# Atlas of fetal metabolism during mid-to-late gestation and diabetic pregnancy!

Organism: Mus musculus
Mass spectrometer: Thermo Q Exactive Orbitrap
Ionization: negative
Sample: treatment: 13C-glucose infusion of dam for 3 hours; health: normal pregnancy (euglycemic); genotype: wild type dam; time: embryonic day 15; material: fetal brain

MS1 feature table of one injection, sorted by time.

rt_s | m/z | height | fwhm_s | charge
544 | 738.9817 | 6.6e4 | 16 | -
544 | 198.9166 | 6.6e4 | 31 | -
544 | 225.0606 | 6.3e4 | 19 | -
544 | 651.8762 | 6.2e4 | 19 | -
544 | 206.0657 | 6.1e4 | 19 | -
544 | 416.9650 | 6.0e4 | 25 | -
544 | 239.0762 | 5.9e4 | 22 | -
544 | 219.0351 | 5.9e4 | 22 | -
544 | 398.8847 | 5.8e4 | 12 | -
544 | 502.0285 | 5.8e4 | 22 | -
544 | 141.0177 | 5.4e4 | 31 | -
544 | 553.8997 | 5.1e4 | 19 | -
544 | 139.0055 | 5.0e4 | 35 | -
544 | 136.0396 | 4.7e4 | 12 | -
544 | 256.9167 | 4.5e4 | 25 | -
544 | 115.0152 | 4.4e4 | 12 | -
544 | 105.0178 | 4.4e4 | 59 | -
544 | 460.9951 | 4.3e4 | 16 | -
544 | 335.1003 | 4.1e4 | 28 | -
544 | 96.9620 | 3.7e4 | 22 | -
544 | 175.9453 | 3.2e4 | 31 | -
547 | 194.9148 | 2.5e5 | 13 | -
547 | 360.0083 | 2.4e5 | 22 | 1
547 | 363.0184 | 2.4e5 | 22 | -
547 | 194.8714 | 2.3e5 | 22 | -
547 | 432.8549 | 1.7e5 | 19 | -
547 | 231.9934 | 1.4e5 | 25 | -
547 | 274.0246 | 1.3e5 | 12 | -
547 | 355.0092 | 1.2e5 | 25 | -
547 | 398.9543 | 1.2e5 | 19 | -
547 | 239.9794 | 1.1e5 | 19 | -
547 | 255.9119 | 1.1e5 | 25 | -
547 | 232.9970 | 1.0e5 | 25 | -
547 | 510.8584 | 9.1e4 | 22 | -
547 | 366.1077 | 8.7e4 | 16 | -
547 | 125.0229 | 8.7e4 | 22 | -
547 | 276.0313 | 8.0e4 | 12 | -
547 | 394.8448 | 7.8e4 | 28 | -
547 | 264.0387 | 7.7e4 | 25 | -
547 | 256.9093 | 7.4e4 | 22 | -
547 | 496.9305 | 7.1e4 | 22 | -
547 | 240.9829 | 7.0e4 | 19 | -
547 | 641.0049 | 6.9e4 | 16 | -
547 | 176.9961 | 6.7e4 | 22 | -
547 | 237.9798 | 6.0e4 | 12 | -
547 | 96.9638 | 5.2e4 | 28 | -
547 | 330.8784 | 4.9e4 | 22 | -
547 | 245.0268 | 4.8e4 | 22 | -
547 | 396.0814 | 4.3e4 | 19 | -
547 | 184.9870 | 3.8e4 | 71 | -
547 | 219.0477 | 3.7e4 | 22 | -
547 | 379.0677 | 3.6e4 | 22 | -
547 | 232.9013 | 3.4e4 | 25 | -
547 | 351.0366 | 3.2e4 | 16 | -
547 | 228.0479 | 2.8e4 | 16 | -
547 | 143.0335 | 2.6e4 | 34 | -
547 | 166.0213 | 2.4e4 | 212 | -
550 | 390.0188 | 2.2e5 | 16 | -
550 | 133.9993 | 2.0e5 | 16 | -
550 | 134.0565 | 2.0e5 | 19 | -
550 | 316.9530 | 1.8e5 | 22 | 1
550 | 314.8793 | 1.6e5 | 25 | -
550 | 391.0221 | 1.5e5 | 16 | -
550 | 396.9904 | 1.4e5 | 25 | -
550 | 308.0567 | 1.2e5 | 38 | -
550 | 272.9231 | 1.1e5 | 28 | -
550 | 484.9849 | 1.0e5 | 16 | -
550 | 362.9954 | 1.0e5 | 25 | -
550 | 196.8935 | 8.5e4 | 34 | -
550 | 72.0157 | 7.7e4 | 19 | -
550 | 406.0330 | 5.4e4 | 28 | -
550 | 72.9915 | 5.1e4 | 22 | -
550 | 454.8372 | 5.0e4 | 22 | -
550 | 374.9465 | 4.9e4 | 16 | -
550 | 136.0054 | 4.7e4 | 12 | -
550 | 402.9668 | 4.6e4 | 53 | -
550 | 234.9126 | 4.5e4 | 22 | -
550 | 252.0382 | 4.4e4 | 38 | -
550 | 114.9887 | 4.3e4 | 12 | -
550 | 412.8684 | 4.1e4 | 22 | -
550 | 336.9528 | 3.8e4 | 16 | -
554 | 299.0140 | 2.4e5 | 28 | -
554 | 293.0457 | 2.3e5 | 19 | -
554 | 394.0661 | 1.9e5 | 28 | -
554 | 269.9770 | 1.5e5 | 16 | -
554 | 349.0206 | 1.4e5 | 25 | -
554 | 294.0489 | 1.2e5 | 19 | -
554 | 182.9368 | 1.2e5 | 75 | -
554 | 417.0192 | 1.0e5 | 16 | -
554 | 182.9551 | 9.2e4 | 71 | -
554 | 252.9235 | 9.0e4 | 31 | -
554 | 392.0253 | 8.3e4 | 16 | -
554 | 364.9434 | 8.2e4 | 13 | -
554 | 135.0111 | 7.5e4 | 41 | -
554 | 350.0238 | 7.4e4 | 22 | -
554 | 312.9765 | 7.0e4 | 31 | -
554 | 434.8627 | 6.9e4 | 25 | -
554 | 480.9819 | 6.8e4 | 16 | -
554 | 356.8606 | 5.2e4 | 19 | -
554 | 418.9725 | 5.1e4 | 16 | -
554 | 276.9697 | 4.8e4 | 19 | -
554 | 504.0096 | 4.6e4 | 25 | -
554 | 410.9528 | 4.5e4 | 25 | -
554 | 295.0523 | 4.4e4 | 16 | -
554 | 351.0271 | 4.4e4 | 16 | -
554 | 246.9672 | 3.9e4 | 19 | -
554 | 476.9567 | 3.8e4 | 13 | -
554 | 348.0245 | 3.6e4 | 19 | -
554 | 305.0182 | 3.4e4 | 13 | -
554 | 662.9869 | 3.4e4 | 16 | -
554 | 332.8897 | 3.2e4 | 16 | -
554 | 378.8854 | 2.9e4 | 25 | -
554 | 207.0462 | 2.4e4 | 47 | -
557 | 319.0426 | 2.5e5 | 19 | 1
557 | 535.0351 | 1.9e5 | 16 | -
557 | 132.9739 | 1.3e5 | 19 | -
557 | 380.0214 | 1.3e5 | 16 | -
557 | 303.0114 | 9.8e4 | 19 | -
557 | 135.0696 | 8.4e4 | 38 | -
557 | 336.8857 | 7.0e4 | 25 | -
557 | 232.9786 | 5.1e4 | 57 | -
557 | 326.9335 | 5.1e4 | 13 | -
557 | 207.0919 | 4.9e4 | 22 | -
557 | 283.0293 | 4.0e4 | 16 | -
557 | 497.0532 | 3.6e4 | 12 | -
557 | 95.0035 | 2.7e4 | 41 | -
560 | 289.1146 | 1.3e5 | 19 | -
560 | 411.9942 | 7.2e4 | 16 | -
560 | 426.9125 | 5.1e4 | 28 | -
560 | 242.0330 | 4.9e4 | 19 | -
560 | 236.9872 | 4.4e4 | 25 | -
560 | 389.9571 | 3.1e4 | 12 | -
560 | 272.9467 | 2.5e4 | 16 | -
563 | 415.0353 | 1.8e5 | 19 | -
563 | 423.0210 | 1.3e5 | 16 | -
563 | 283.0226 | 1.0e5 | 19 | -
563 | 346.9466 | 1.0e5 | 22 | -
563 | 390.9535 | 9.8e4 | 25 | -
563 | 523.0556 | 7.6e4 | 16 | -
563 | 328.9362 | 6.6e4 | 22 | -
563 | 304.9811 | 5.7e4 | 19 | -
563 | 206.9339 | 4.9e4 | 28 | -
563 | 685.0051 | 4.9e4 | 12 | -
563 | 290.1180 | 4.8e4 | 12 | -
563 | 364.9570 | 4.0e4 | 19 | -
563 | 365.9889 | 3.9e4 | 12 | -
563 | 361.0065 | 2.9e4 | 13 | -
563 | 314.9647 | 2.1e4 | 12 | -
563 | 666.0324 | 1.6e4 | 16 | -
566 | 152.9848 | 1.4e5 | 22 | -
566 | 283.5245 | 9.1e4 | 22 | 2
566 | 293.9684 | 8.2e4 | 22 | -
566 | 285.0295 | 6.3e4 | 16 | -
566 | 587.0278 | 5.2e4 | 16 | -
566 | 207.0033 | 3.8e4 | 25 | -
566 | 284.5278 | 3.1e4 | 13 | -
569 | 338.9876 | 1.3e5 | 32 | -
569 | 183.0274 | 1.1e5 | 44 | -
569 | 449.0323 | 1.0e5 | 16 | -
569 | 665.2128 | 6.4e4 | 25 | -
569 | 94.9913 | 4.7e4 | 22 | -
569 | 388.9644 | 3.5e4 | 31 | -
569 | 701.9404 | 3.3e4 | 16 | -
569 | 310.9876 | 2.9e4 | 28 | -
569 | 126.0017 | 2.4e4 | 13 | -
569 | 546.5007 | 2.4e4 | 13 | -
569 | 139.0134 | 2.3e4 | 22 | -
569 | 745.8955 | 1.6e4 | 22 | -
572 | 565.9586 | 7.9e4 | 19 | 2
572 | 536.0671 | 7.6e4 | 16 | -
572 | 723.9094 | 6.5e4 | 22 | -
572 | 460.0260 | 6.0e4 | 19 | -
572 | 408.0106 | 5.4e4 | 16 | -
572 | 647.9142 | 3.7e4 | 35 | -
572 | 641.9100 | 3.4e4 | 25 | -
572 | 645.9207 | 2.5e4 | 22 | -
572 | 138.0182 | 1.8e4 | 241 | -
572 | 249.1488 | 1.7e4 | 82 | -
576 | 264.4729 | 2.3e5 | 22 | -
576 | 516.9712 | 2.1e5 | 16 | 2
576 | 252.4899 | 2.0e5 | 22 | 2
576 | 625.9342 | 1.6e5 | 22 | 1
576 | 480.9704 | 1.5e5 | 19 | 1
576 | 406.0036 | 1.2e5 | 19 | -
576 | 323.0277 | 9.6e4 | 19 | -
576 | 543.9329 | 9.6e4 | 25 | -
576 | 570.9616 | 8.1e4 | 22 | 1
576 | 284.9775 | 7.9e4 | 19 | 2
576 | 276.9800 | 7.8e4 | 22 | -
576 | 545.9663 | 7.4e4 | 25 | 1
576 | 176.0382 | 6.8e4 | 19 | -
576 | 180.5205 | 6.6e4 | 19 | -
576 | 407.0072 | 6.5e4 | 16 | -
576 | 511.0030 | 6.1e4 | 22 | -
576 | 465.4747 | 5.9e4 | 19 | 2
576 | 200.9925 | 5.6e4 | 22 | -
576 | 542.9265 | 5.0e4 | 19 | -
576 | 424.9759 | 4.1e4 | 29 | -
576 | 524.9597 | 3.9e4 | 19 | -
576 | 178.9020 | 3.9e4 | 54 | -
